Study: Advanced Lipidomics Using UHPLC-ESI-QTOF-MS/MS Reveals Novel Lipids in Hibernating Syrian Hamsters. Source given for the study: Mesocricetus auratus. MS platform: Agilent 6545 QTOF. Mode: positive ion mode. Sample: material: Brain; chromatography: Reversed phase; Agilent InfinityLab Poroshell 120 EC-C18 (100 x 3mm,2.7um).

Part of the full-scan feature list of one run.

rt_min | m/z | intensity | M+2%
5.09 | 562.519 | 1.0e3 | -
5.10 | 749.555 | 1.5e3 | -
5.10 | 742.541 | 5.1e2 | -
5.10 | 385.346 | 1.8e3 | -
5.10 | 423.341 | 1.2e3 | -
5.10 | 591.474 | 4.5e2 | -
5.13 | 386.349 | 8.1e2 | -
5.13 | 464.430 | 7.8e2 | -
5.13 | 198.185 | 6.2e2 | -
5.13 | 834.586 | 5.4e2 | -
5.13 | 140.126 | 5.1e2 | -
5.14 | 410.331 | 5.3e2 | -
5.14 | 783.531 | 4.4e2 | -
5.14 | 298.346 | 4.2e2 | -
5.14 | 621.483 | 1.4e3 | -
5.14 | 198.993 | 4.8e2 | -
5.14 | 105.029 | 4.7e2 | -
5.16 | 399.318 | 6.0e2 | -
5.16 | 583.444 | 4.8e2 | -
5.16 | 228.177 | 4.3e2 | -
5.16 | 801.580 | 1.3e3 | -
5.16 | 578.514 | 9.4e2 | -
5.17 | 813.573 | 4.6e2 | -
5.17 | 747.542 | 5.6e2 | -
5.17 | 182.165 | 4.3e2 | -
5.18 | 780.591 | 4.9e2 | -
5.19 | 164.128 | 6.1e2 | -
5.19 | 768.582 | 4.9e2 | -
5.20 | 896.559 | 6.9e2 | -
5.20 | 758.566 | 6.3e2 | -
5.20 | 811.557 | 6.1e2 | -
5.20 | 817.576 | 5.2e2 | -
5.21 | 880.563 | 5.2e2 | -
5.21 | 816.570 | 1.4e3 | -
5.21 | 461.431 | 6.8e2 | -
5.21 | 165.055 | 4.4e2 | -
5.22 | 763.605 | 5.2e2 | -
5.22 | 294.206 | 4.8e2 | -
5.24 | 521.431 | 4.5e2 | -
5.24 | 842.586 | 4.3e2 | -
5.24 | 834.585 | 4.5e2 | -
5.25 | 791.591 | 5.8e2 | -
5.26 | 420.404 | 5.4e2 | -
5.26 | 750.529 | 6.8e2 | -
5.27 | 822.553 | 6.5e2 | -
5.28 | 824.576 | 5.7e2 | -
5.29 | 124.112 | 7.8e2 | -
5.29 | 840.571 | 4.5e2 | -
5.29 | 788.545 | 5.5e2 | -
5.29 | 188.968 | 4.6e2 | -
5.30 | 832.617 | 1.2e3 | -
5.30 | 182.165 | 5.2e2 | -
5.30 | 716.521 | 4.9e2 | -
5.30 | 112.095 | 5.2e2 | -
5.31 | 796.546 | 1.5e3 | -
5.31 | 734.532 | 4.8e2 | -
5.32 | 164.128 | 6.4e2 | -
5.32 | 377.328 | 4.7e2 | -
5.35 | 757.255 | 7.7e2 | 61
5.35 | 717.230 | 7.0e2 | -
5.35 | 716.228 | 8.8e2 | -
5.35 | 718.228 | 5.3e2 | -
5.38 | 797.549 | 7.3e2 | -
5.38 | 640.194 | 5.5e2 | -
5.39 | 790.560 | 6.5e2 | -
5.39 | 742.538 | 6.5e2 | -
5.39 | 732.518 | 5.5e2 | -
5.39 | 151.096 | 5.1e2 | -
5.39 | 789.573 | 4.3e2 | -
5.40 | 984.461 | 4.5e2 | -
5.40 | 760.548 | 1.4e3 | -
5.40 | 834.587 | 6.5e2 | -
5.40 | 731.514 | 4.3e2 | -
5.41 | 513.419 | 5.7e2 | -
5.41 | 782.530 | 5.9e2 | -
5.41 | 743.542 | 4.3e2 | -
5.42 | 340.394 | 5.4e2 | -
5.43 | 768.581 | 4.3e2 | -
5.43 | 817.579 | 4.2e2 | -
5.44 | 919.493 | 8.4e2 | -
5.44 | 631.483 | 6.0e2 | -
5.44 | 423.337 | 7.2e2 | -
5.45 | 763.560 | 8.0e2 | -
5.45 | 930.986 | 7.2e2 | -
5.45 | 816.574 | 6.4e2 | -
5.45 | 767.577 | 8.9e2 | -
5.45 | 804.537 | 7.0e2 | -
5.46 | 762.600 | 1.8e3 | -
5.46 | 920.496 | 5.4e2 | -
5.46 | 360.362 | 4.6e2 | -
5.46 | 636.567 | 1.3e3 | -
5.48 | 894.276 | 1.1e3 | -
5.48 | 807.590 | 6.0e2 | -
5.48 | 403.233 | 5.7e2 | -
5.48 | 198.993 | 4.3e2 | -
5.49 | 846.585 | 5.6e2 | -
5.49 | 791.591 | 7.0e2 | -
5.49 | 657.499 | 7.0e2 | -
5.49 | 571.462 | 4.3e2 | -
5.50 | 744.552 | 6.4e2 | -
5.51 | 790.586 | 8.6e2 | -
5.51 | 658.510 | 6.5e2 | -
5.52 | 758.534 | 8.2e2 | -
5.52 | 846.620 | 5.0e2 | -
5.52 | 715.511 | 4.6e2 | -
5.52 | 1205.738 | 4.5e2 | -
5.53 | 1181.751 | 1.9e3 | 29
5.53 | 963.457 | 1.6e3 | -
5.53 | 399.325 | 1.6e3 | -
5.53 | 400.335 | 5.7e2 | -
5.53 | 274.092 | 5.6e2 | -
5.53 | 735.586 | 5.6e2 | -
5.53 | 1057.932 | 5.5e2 | -
5.53 | 167.154 | 4.6e2 | -
5.54 | 749.566 | 1.1e3 | -
5.54 | 751.582 | 8.7e2 | -
5.54 | 974.449 | 8.0e2 | -
5.54 | 789.575 | 7.9e2 | -
5.54 | 930.484 | 6.9e2 | -
5.55 | 1203.733 | 1.6e3 | -
5.55 | 457.378 | 6.9e2 | -
5.55 | 728.601 | 4.7e2 | -
5.55 | 1057.430 | 6.8e2 | -
5.55 | 975.451 | 5.4e2 | -
5.56 | 687.182 | 9.4e2 | 45
5.56 | 469.393 | 4.5e2 | -
5.58 | 686.182 | 1.3e3 | -
5.59 | 830.625 | 7.4e2 | -
5.59 | 628.499 | 4.4e2 | -
5.59 | 700.570 | 5.8e2 | -
5.60 | 294.206 | 4.3e2 | -
5.61 | 178.122 | 5.3e2 | -
5.61 | 509.430 | 6.7e2 | -
5.62 | 505.397 | 1.9e3 | -
5.63 | 806.596 | 8.7e2 | -
5.63 | 790.545 | 5.1e2 | -
5.64 | 842.589 | 1.0e3 | -
5.64 | 506.401 | 8.3e2 | -
5.64 | 403.361 | 6.3e2 | -
5.64 | 804.537 | 4.8e2 | -
5.64 | 827.597 | 4.4e2 | -
5.66 | 821.608 | 1.7e3 | -
5.66 | 761.584 | 5.5e2 | -
5.68 | 419.315 | 6.0e2 | -
5.68 | 176.140 | 4.8e2 | -
5.68 | 760.583 | 8.8e2 | -
5.68 | 138.128 | 8.0e2 | -
5.68 | 826.594 | 7.5e2 | -
5.69 | 796.548 | 9.0e2 | -
5.69 | 737.501 | 6.4e2 | -
5.69 | 818.590 | 5.3e2 | -
5.70 | 447.346 | 1.3e3 | -
5.70 | 806.534 | 6.0e2 | -
5.70 | 733.571 | 6.9e2 | -
5.70 | 762.597 | 6.3e2 | -
5.71 | 164.927 | 4.3e2 | -
5.72 | 155.154 | 4.4e2 | -
5.72 | 824.578 | 7.1e2 | -
5.72 | 742.538 | 5.3e2 | -
5.72 | 783.535 | 5.3e2 | -
5.73 | 385.346 | 1.4e3 | -
5.73 | 779.597 | 4.8e2 | -
5.73 | 208.133 | 4.5e2 | -
5.73 | 788.579 | 4.5e2 | -
5.76 | 485.431 | 8.1e2 | -
5.76 | 427.379 | 6.2e2 | -
5.76 | 767.540 | 5.7e2 | -
5.76 | 793.578 | 5.3e2 | -
5.77 | 1100.060 | 5.1e2 | -
5.77 | 766.537 | 1.0e3 | -
5.77 | 726.587 | 5.6e2 | -
5.77 | 226.134 | 4.5e2 | -
5.78 | 340.393 | 4.9e2 | -
5.78 | 188.968 | 4.8e2 | -
5.78 | 571.461 | 4.3e2 | -
5.78 | 164.925 | 4.8e2 | -
5.79 | 448.350 | 5.1e2 | -
5.80 | 726.544 | 7.8e2 | -
5.80 | 712.535 | 4.5e2 | -
5.81 | 276.144 | 7.2e2 | -
5.82 | 828.610 | 5.4e2 | -
5.83 | 782.532 | 8.6e2 | -
5.83 | 744.553 | 5.5e2 | -
5.84 | 425.338 | 4.9e2 | -
5.85 | 1080.059 | 5.4e2 | -
5.85 | 298.346 | 5.1e2 | -
5.85 | 830.625 | 8.8e2 | -
5.85 | 300.202 | 6.2e2 | -
5.85 | 623.503 | 5.1e2 | -
5.85 | 167.154 | 4.9e2 | -
5.85 | 783.536 | 4.7e2 | -
5.86 | 1101.540 | 6.0e2 | -
5.86 | 760.582 | 5.4e2 | -
5.86 | 198.993 | 4.3e2 | -
5.86 | 657.235 | 7.1e2 | -
5.86 | 1079.056 | 5.5e2 | -
5.87 | 612.556 | 4.8e2 | -
5.87 | 1112.029 | 4.8e2 | -
5.88 | 1123.021 | 4.7e2 | -
5.88 | 164.926 | 4.4e2 | -
5.88 | 1101.040 | 5.1e2 | -
5.88 | 1090.048 | 4.6e2 | -
5.89 | 880.647 | 1.3e3 | -
5.89 | 214.253 | 4.3e2 | -
5.90 | 638.583 | 1.2e3 | -
5.90 | 800.579 | 1.1e3 | -
5.90 | 465.361 | 6.8e2 | -
5.90 | 698.521 | 6.9e2 | -
5.90 | 188.968 | 5.7e2 | -
5.91 | 731.556 | 6.4e2 | -
5.91 | 238.094 | 4.8e2 | -
5.93 | 377.329 | 5.3e2 | -
5.96 | 104.992 | 5.0e2 | -
5.96 | 571.459 | 4.2e2 | -
5.96 | 766.537 | 5.2e2 | -
5.96 | 425.365 | 5.1e2 | -
5.96 | 360.362 | 4.4e2 | -
5.97 | 151.096 | 4.4e2 | -
5.97 | 294.205 | 4.6e2 | -
5.98 | 742.538 | 6.5e2 | -
6.01 | 140.126 | 4.5e2 | -
6.02 | 663.453 | 4.5e2 | -
6.04 | 859.532 | 7.5e2 | -
6.04 | 903.496 | 5.2e2 | -
6.04 | 793.578 | 5.0e2 | -
6.04 | 599.503 | 1.9e3 | 16
6.04 | 881.514 | 7.6e2 | -
6.04 | 845.673 | 7.3e2 | -
6.06 | 804.575 | 8.1e2 | -
6.07 | 162.112 | 4.3e2 | -
6.07 | 104.992 | 5.2e2 | -
6.09 | 520.333 | 6.8e2 | -
6.09 | 549.488 | 5.9e2 | -
6.10 | 798.562 | 9.1e2 | -
6.10 | 834.629 | 4.8e2 | -
6.11 | 878.657 | 4.2e2 | -
6.14 | 722.509 | 5.4e2 | -
6.14 | 826.593 | 5.6e2 | -
6.14 | 793.579 | 4.4e2 | -
6.15 | 842.589 | 5.9e2 | -
6.15 | 718.537 | 4.2e2 | -
6.16 | 701.559 | 1.2e3 | -
6.16 | 343.296 | 5.6e2 | -
6.16 | 516.426 | 7.1e2 | -
6.16 | 213.009 | 6.2e2 | -
6.16 | 316.234 | 4.3e2 | -
6.17 | 517.429 | 5.0e2 | -
6.17 | 889.900 | 4.6e2 | -
6.17 | 425.366 | 4.4e2 | -
6.17 | 435.265 | 4.3e2 | -
6.17 | 1591.847 | 4.2e2 | -
6.18 | 557.450 | 7.9e2 | -
6.18 | 901.394 | 5.9e2 | -
6.19 | 1547.884 | 1.3e3 | -
6.19 | 395.305 | 8.3e2 | -
6.19 | 532.411 | 5.0e2 | -
6.20 | 864.652 | 1.5e3 | -
6.20 | 900.892 | 6.9e2 | -
6.20 | 409.321 | 6.5e2 | -
6.20 | 429.289 | 5.1e2 | -
6.20 | 628.500 | 4.3e2 | -
6.20 | 605.455 | 1.7e3 | -
6.20 | 900.724 | 6.0e2 | -
6.20 | 1590.843 | 5.5e2 | -
6.20 | 553.389 | 4.8e2 | -
6.20 | 806.918 | 4.5e2 | -
6.21 | 846.622 | 5.7e2 | -
6.21 | 443.305 | 5.0e2 | -
6.21 | 457.321 | 4.8e2 | -
6.21 | 760.581 | 4.3e2 | -
6.21 | 590.464 | 1.8e3 | -
6.21 | 1546.882 | 1.7e3 | -
6.21 | 423.336 | 6.5e2 | -
6.21 | 831.273 | 5.1e2 | -
6.21 | 791.248 | 5.0e2 | -
6.21 | 350.326 | 4.4e2 | -
6.22 | 569.385 | 4.3e2 | -
6.22 | 531.408 | 1.2e3 | -
6.24 | 830.626 | 6.7e2 | -
6.24 | 385.378 | 5.0e2 | -
6.24 | 564.429 | 7.7e2 | -
6.25 | 808.512 | 6.1e2 | -
6.25 | 599.503 | 5.0e2 | -
6.25 | 731.554 | 5.0e2 | -
6.28 | 188.968 | 4.5e2 | -
6.29 | 360.362 | 4.5e2 | -
6.29 | 925.270 | 8.6e2 | -
6.29 | 926.269 | 8.2e2 | -
6.30 | 966.296 | 1.4e3 | 45
6.30 | 965.295 | 1.4e3 | -
6.30 | 385.343 | 6.3e2 | -
6.30 | 100.076 | 5.2e2 | -
6.31 | 441.384 | 1.5e3 | -
6.31 | 924.269 | 1.2e3 | -
6.33 | 184.170 | 5.7e2 | -
6.34 | 367.335 | 8.6e2 | -
6.34 | 445.381 | 4.9e2 | -
6.37 | 744.553 | 4.6e2 | -
6.37 | 868.519 | 1.1e3 | -
6.38 | 766.579 | 2.0e3 | -
6.38 | 167.154 | 5.0e2 | -
6.38 | 840.655 | 4.6e2 | -
6.39 | 726.587 | 2.0e3 | 21
6.39 | 869.521 | 6.0e2 | -
6.39 | 828.610 | 4.3e2 | -
6.39 | 760.549 | 6.7e2 | -
6.39 | 495.569 | 4.8e2 | -
6.40 | 151.096 | 4.6e2 | -
6.40 | 862.637 | 4.9e2 | -
6.40 | 178.125 | 4.5e2 | -
6.42 | 391.351 | 5.1e2 | -
6.42 | 399.316 | 5.6e2 | -
6.43 | 721.585 | 1.6e3 | -
6.43 | 766.537 | 4.5e2 | -
6.44 | 230.957 | 4.3e2 | -
6.45 | 294.206 | 5.0e2 | -
6.45 | 784.512 | 4.5e2 | -
6.46 | 494.566 | 1.1e3 | -
6.47 | 669.577 | 9.3e2 | -
6.47 | 575.503 | 5.6e2 | -
6.47 | 760.201 | 4.8e2 | -
6.49 | 794.553 | 1.2e3 | -
6.49 | 670.578 | 4.8e2 | -
6.50 | 757.477 | 7.1e2 | -
6.50 | 790.593 | 4.4e2 | -
6.51 | 665.546 | 4.6e2 | -
6.51 | 340.393 | 4.4e2 | -
6.52 | 842.589 | 5.1e2 | -
6.54 | 657.235 | 9.5e2 | -
6.56 | 469.393 | 5.0e2 | -
6.56 | 104.992 | 4.9e2 | -
6.56 | 763.596 | 4.4e2 | -
6.57 | 167.154 | 5.5e2 | -
6.57 | 333.334 | 4.9e2 | -
6.57 | 439.382 | 6.2e2 | -
6.58 | 679.510 | 1.5e3 | -
6.58 | 153.139 | 1.2e3 | -
6.58 | 722.509 | 5.1e2 | -
6.58 | 391.350 | 4.8e2 | -
6.59 | 549.487 | 1.6e3 | -
6.59 | 777.584 | 5.2e2 | -
6.59 | 705.443 | 5.0e2 | -
6.59 | 680.513 | 4.3e2 | -
6.60 | 659.518 | 4.6e2 | -
6.61 | 739.525 | 9.7e2 | -
6.61 | 683.461 | 9.5e2 | -
6.61 | 782.532 | 5.2e2 | -
6.61 | 792.575 | 7.5e2 | -
6.62 | 808.560 | 1.7e3 | 25
6.62 | 853.527 | 9.1e2 | -
6.62 | 695.593 | 5.5e2 | -
6.63 | 513.420 | 5.0e2 | -
6.63 | 686.572 | 4.5e2 | -
6.64 | 600.469 | 8.8e2 | -
6.64 | 383.330 | 7.1e2 | -
6.64 | 934.525 | 5.4e2 | -
6.64 | 164.923 | 5.0e2 | -
6.64 | 854.528 | 4.6e2 | -
6.65 | 852.523 | 2.0e3 | -
6.65 | 710.593 | 1.6e3 | -
6.66 | 685.571 | 7.9e2 | -
6.66 | 649.500 | 4.8e2 | -
6.67 | 802.595 | 1.5e3 | -
6.67 | 103.131 | 9.0e2 | -
6.68 | 443.399 | 1.5e3 | -
6.69 | 444.402 | 7.3e2 | -
6.69 | 143.125 | 4.3e2 | -
6.69 | 367.335 | 5.8e2 | -
6.69 | 826.595 | 4.7e2 | -
6.71 | 644.546 | 6.8e2 | -
6.71 | 804.607 | 6.7e2 | -
6.72 | 746.562 | 4.7e2 | -
6.72 | 755.460 | 5.1e2 | -
6.73 | 733.478 | 7.8e2 | -
6.74 | 711.496 | 7.3e2 | -
6.74 | 599.503 | 6.7e2 | -
6.75 | 729.526 | 1.6e3 | -
6.78 | 178.123 | 4.5e2 | -
6.80 | 552.506 | 5.9e2 | -
6.81 | 106.966 | 8.3e2 | -
6.81 | 766.537 | 5.7e2 | -
6.81 | 403.361 | 6.1e2 | -
6.82 | 126.111 | 8.0e2 | -
6.83 | 551.502 | 1.1e3 | -
6.83 | 733.548 | 1.0e3 | -
6.83 | 541.450 | 5.0e2 | -
6.83 | 718.538 | 4.9e2 | -
6.84 | 669.576 | 9.3e2 | -
6.85 | 385.378 | 5.2e2 | -
6.85 | 824.577 | 5.2e2 | -
6.85 | 164.922 | 4.9e2 | -
6.86 | 692.522 | 6.2e2 | -
6.87 | 241.003 | 5.8e2 | -
6.88 | 167.154 | 4.3e2 | -
6.89 | 268.998 | 4.3e2 | -
6.90 | 520.333 | 5.1e2 | -
6.90 | 157.170 | 6.4e2 | -
6.91 | 575.503 | 8.9e2 | -
6.91 | 705.526 | 8.8e2 | -
6.91 | 693.577 | 6.2e2 | -
